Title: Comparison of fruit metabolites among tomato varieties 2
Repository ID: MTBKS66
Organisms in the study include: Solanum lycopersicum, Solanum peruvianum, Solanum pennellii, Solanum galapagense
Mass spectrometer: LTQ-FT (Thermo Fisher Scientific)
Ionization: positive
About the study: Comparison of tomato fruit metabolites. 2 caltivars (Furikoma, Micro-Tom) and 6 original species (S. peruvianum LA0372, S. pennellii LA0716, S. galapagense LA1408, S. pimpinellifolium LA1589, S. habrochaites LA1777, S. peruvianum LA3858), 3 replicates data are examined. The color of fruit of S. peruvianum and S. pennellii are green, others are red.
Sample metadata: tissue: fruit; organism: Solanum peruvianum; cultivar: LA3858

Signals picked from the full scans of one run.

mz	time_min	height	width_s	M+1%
352.248	40.04	1.4e4	6	-
540.957	40.04	7.1e3	31	-
338.342	40.07	1.6e4	26	-
293.211	40.07	1.5e4	6	-
380.037	40.07	1.2e4	19	-
758.509	40.07	7.9e3	16	-
376.023	40.07	6.6e3	17	-
610.214	40.09	5.7e3	42	-
382.030	40.12	1.6e4	42	-
327.272	40.12	9.4e3	50	-
1139.614	40.12	7.7e3	12	-
266.233	40.15	3.0e4	22	-
249.206	40.15	2.5e4	9	-
1141.661	40.15	1.2e4	78	-
253.086	40.15	8.4e3	18	-
810.436	40.18	1.0e4	7	-
760.560	40.18	9.1e3	117	-
758.553	40.21	8.2e4	473	-
755.570	40.21	1.5e4	38	-
469.347	40.21	1.2e4	49	-
381.036	40.24	2.3e4	41	-
377.042	40.27	7.3e4	26	-
338.342	40.27	2.5e4	21	-
540.604	40.27	1.9e4	97	70
312.363	40.30	1.7e4	8	-
593.515	40.30	1.6e4	11	-
539.619	40.30	1.5e4	13	-
818.414	40.30	1.4e4	71	-
745.562	40.30	1.3e4	13	-
934.649	40.30	1.2e4	70	-
311.222	40.34	3.5e4	9	-
380.043	40.34	8.8e3	23	-
783.574	40.40	1.0e4	76	-
609.241	40.40	7.6e3	18	-
756.579	40.40	7.4e3	54	-
770.571	40.43	1.1e4	9	-
612.290	40.43	5.4e3	7	-
810.435	40.46	8.5e3	12	-
249.206	40.48	2.5e4	36	-
239.212	40.51	9.2e3	12	-
541.274	40.51	5.8e3	19	-
236.178	40.54	6.4e3	24	-
745.503	40.57	9.1e3	16	-
338.342	40.59	4.5e4	19	-
756.538	40.59	3.0e4	243	-
486.431	40.59	2.2e4	10	-
382.030	40.59	1.8e4	15	-
545.945	40.59	1.4e4	13	-
745.559	40.59	9.0e3	15	-
308.001	40.62	2.1e4	60	-
541.617	40.62	1.1e4	31	-
810.882	40.62	7.4e3	11	-
609.291	40.65	2.7e4	10	-
309.998	40.65	2.1e4	52	-
142.097	40.65	1.3e4	13	-
143.118	40.65	1.0e4	46	-
756.580	40.65	9.5e3	29	-
381.036	40.68	2.1e4	6	-
1120.735	40.68	8.9e3	23	-
698.485	40.68	8.9e3	23	-
758.508	40.68	6.9e3	25	-
376.022	40.70	6.2e3	15	-
812.423	40.73	8.5e3	48	-
760.548	40.73	7.8e3	13	-
327.272	40.73	7.5e3	22	-
198.185	40.73	7.3e3	10	-
610.263	40.79	1.2e4	15	-
538.270	40.79	9.8e3	13	-
810.937	40.79	8.8e3	25	-
1115.509	40.81	2.7e4	10	65
611.278	40.81	6.8e3	18	-
758.509	40.81	6.6e3	6	-
249.206	40.84	2.0e4	5	-
308.001	40.84	1.9e4	19	-
540.939	40.84	1.3e4	31	52
755.571	40.89	1.5e4	62	-
695.468	40.92	8.9e3	15	-
378.040	40.95	3.3e4	8	-
249.206	40.95	2.2e4	11	-
744.555	40.97	2.3e4	294	-
811.401	40.97	1.1e4	46	-
1118.685	40.97	5.7e3	15	-
380.041	41.00	7.1e3	36	-
378.020	41.00	6.4e3	11	-
338.342	41.03	9.7e4	31	-
266.233	41.03	3.1e4	85	-
142.098	41.03	1.7e4	26	-
540.603	41.03	1.7e4	32	-
311.221	41.03	1.5e4	15	-
810.436	41.03	1.0e4	34	60
249.206	41.06	2.3e4	15	-
810.380	41.06	1.3e4	13	-
480.310	41.06	1.2e4	15	-
745.559	41.06	9.8e3	26	-
236.184	41.08	7.7e4	11	-
609.292	41.08	2.5e4	16	-
761.581	41.08	1.2e4	41	-
1124.645	41.08	8.7e3	7	-
311.222	41.14	7.2e4	10	20
919.498	41.14	3.1e4	11	65
328.249	41.14	2.7e4	11	-
695.467	41.14	1.0e4	18	-
1366.843	41.14	7.5e3	11	-
271.188	41.14	6.4e3	19	-
726.361	41.16	1.1e4	16	-
339.346	41.22	2.2e4	36	-
758.508	41.25	7.3e3	15	-
609.310	41.25	6.7e3	18	-
1120.734	41.27	8.2e3	14	-
540.622	41.27	8.0e3	42	-
610.300	41.27	7.9e3	13	-
378.021	41.27	5.1e3	17	-
759.590	41.30	1.5e4	37	-
541.615	41.35	1.1e4	40	-
235.185	41.35	7.1e3	13	-
377.042	41.38	7.8e4	16	9
759.556	41.38	3.3e4	27	-
235.175	41.38	9.8e3	9	-
1139.614	41.38	7.8e3	62	-
759.603	41.38	6.2e3	18	-
236.184	41.40	8.5e4	11	-
541.282	41.40	3.9e4	72	-
810.936	41.45	9.6e3	15	-
540.604	41.48	1.5e4	131	-
756.538	41.50	2.9e4	38	-
325.227	41.50	1.4e4	8	-
810.883	41.50	1.2e4	8	-
380.043	41.50	9.1e3	22	-
758.507	41.50	8.2e3	48	-
376.088	41.50	5.3e3	19	-
284.201	41.53	4.2e4	9	-
266.191	41.53	2.6e4	11	-
225.164	41.53	2.0e4	8	-
544.379	41.53	1.7e4	6	-
327.272	41.53	1.2e4	25	-
1366.848	41.53	1.0e4	27	-
745.503	41.53	9.9e3	75	-
143.118	41.53	9.8e3	20	-
377.033	41.53	5.8e3	8	-
760.578	41.56	6.9e4	481	-
758.586	41.56	3.4e4	67	-
308.001	41.56	2.2e4	56	-
379.039	41.58	8.9e4	22	-
236.184	41.58	8.7e4	40	-
249.206	41.58	2.5e4	13	-
1101.660	41.58	8.7e3	80	-
609.240	41.58	6.4e3	31	-
546.279	41.58	5.8e3	16	-
540.939	41.61	1.3e4	16	-
376.023	41.61	6.4e3	10	-
812.421	41.63	1.0e4	29	-
540.621	41.63	8.2e3	22	-
759.557	41.66	3.1e4	165	-
593.514	41.69	8.0e3	10	-
611.275	41.69	7.6e3	14	-
273.243	41.69	6.6e3	10	-
239.212	41.71	1.2e4	38	-
249.206	41.74	2.2e4	13	-
759.590	41.74	1.2e4	15	-
1253.534	41.74	1.0e4	22	-
345.282	41.74	8.7e3	21	-
534.357	41.77	1.6e4	11	-
780.554	41.77	9.2e3	8	-
695.467	41.80	1.3e4	31	-
726.361	41.80	1.0e4	19	-
540.956	41.80	8.3e3	27	-
810.884	41.85	1.1e4	19	-
1102.633	41.88	5.0e3	11	-
339.345	41.90	2.3e4	8	-
378.045	41.90	1.1e4	23	-
811.400	41.90	1.0e4	19	-
808.532	41.90	5.7e3	10	-
379.039	41.93	7.8e4	34	-
541.617	41.93	1.3e4	21	-
279.232	41.96	1.4e4	11	-
698.485	41.96	9.6e3	24	-
1118.685	41.96	7.2e3	24	-
1120.735	41.96	6.8e3	11	-
783.573	41.98	9.1e3	31	-
469.365	41.98	4.8e3	18	-
1124.645	42.01	7.6e3	54	-
759.601	42.04	9.0e3	51	-
540.939	42.06	1.2e4	21	-
756.574	42.06	8.4e3	42	-
541.282	42.09	3.6e4	98	-
142.098	42.09	1.1e4	10	-
382.030	42.12	2.3e4	56	-
308.001	42.12	2.0e4	13	-
327.272	42.12	1.3e4	78	-
810.435	42.12	1.2e4	20	-
381.036	42.15	2.5e4	53	-
539.640	42.15	1.0e4	8	-
380.042	42.15	7.7e3	27	-
609.240	42.15	6.9e3	15	-
376.023	42.15	5.5e3	25	-
142.097	42.17	8.7e3	7	-
311.222	42.20	3.3e4	7	-
756.538	42.20	2.6e4	35	-
249.206	42.20	2.5e4	18	-
269.211	42.20	1.0e4	7	-
